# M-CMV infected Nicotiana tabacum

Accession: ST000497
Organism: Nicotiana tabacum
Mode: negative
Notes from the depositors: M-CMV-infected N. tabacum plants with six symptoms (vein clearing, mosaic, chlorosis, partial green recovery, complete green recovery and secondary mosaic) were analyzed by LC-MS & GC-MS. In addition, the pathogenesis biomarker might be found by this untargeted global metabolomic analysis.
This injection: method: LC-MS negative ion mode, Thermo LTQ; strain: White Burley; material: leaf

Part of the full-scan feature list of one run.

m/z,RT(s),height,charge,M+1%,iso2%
252.2,383,5.4e2,-,-,-
217.1,383,4.7e2,-,-,-
146.0,383,4.6e3,-,-,-
230.0,383,6.6e2,-,-,-
247.1,383,5.8e2,-,-,-
215.1,383,5.8e2,-,-,-
261.1,383,5.1e2,-,-,-
244.9,384,7.0e2,-,-,-
339.0,384,5.0e2,-,-,-
342.9,384,4.7e2,-,-,-
250.3,384,2.3e3,-,-,-
194.1,384,5.9e2,-,-,-
314.2,384,4.9e2,-,-,-
220.2,385,8.3e2,-,-,-
264.2,385,7.0e2,-,-,-
308.4,385,4.7e2,-,-,-
108.1,385,8.7e2,-,-,-
267.0,385,6.5e2,-,-,-
312.4,385,5.2e2,-,-,-
114.1,386,1.4e3,-,-,-
104.1,386,2.5e3,-,-,-
170.1,386,1.1e3,-,-,-
118.1,387,1.2e3,-,-,-
366.6,387,6.7e2,-,-,-
272.9,388,6.7e2,-,-,-
236.1,388,5.7e2,-,-,-
154.1,388,8.6e2,-,-,-
231.0,388,8.5e2,-,-,-
222.2,388,7.6e2,-,-,-
82.4,388,7.5e2,-,-,-
206.9,389,1.5e3,-,-,-
258.7,389,6.1e2,-,-,-
144.2,389,2.1e3,-,-,-
655.4,390,7.5e2,-,-,-
178.2,391,1.6e3,-,-,-
236.6,391,1.4e3,-,-,-
160.2,392,9.2e2,-,-,-
192.2,393,8.3e2,-,-,-
206.3,393,6.9e2,-,-,-
90.2,394,2.8e3,-,-,-
86.2,395,1.4e3,-,-,-
317.6,397,4.8e2,-,-,-
96.3,397,2.4e3,-,-,-
192.9,401,1.6e3,-,-,-
160.1,401,5.8e2,-,-,-
282.5,406,5.5e2,-,-,-
222.1,408,1.1e3,-,-,-
111.1,409,1.6e3,-,-,-
278.5,409,5.6e2,-,-,-
236.9,411,4.7e2,-,-,-
178.3,412,1.4e3,-,-,-
96.2,423,1.2e3,-,-,-
279.1,423,5.0e2,-,-,-
178.3,424,1.4e3,-,-,-
111.2,432,1.3e3,-,-,-
222.1,435,9.3e2,-,-,-
90.3,437,2.5e3,-,-,-
234.3,438,4.8e2,-,-,-
110.9,440,6.1e2,-,-,-
178.2,442,8.7e2,-,-,-
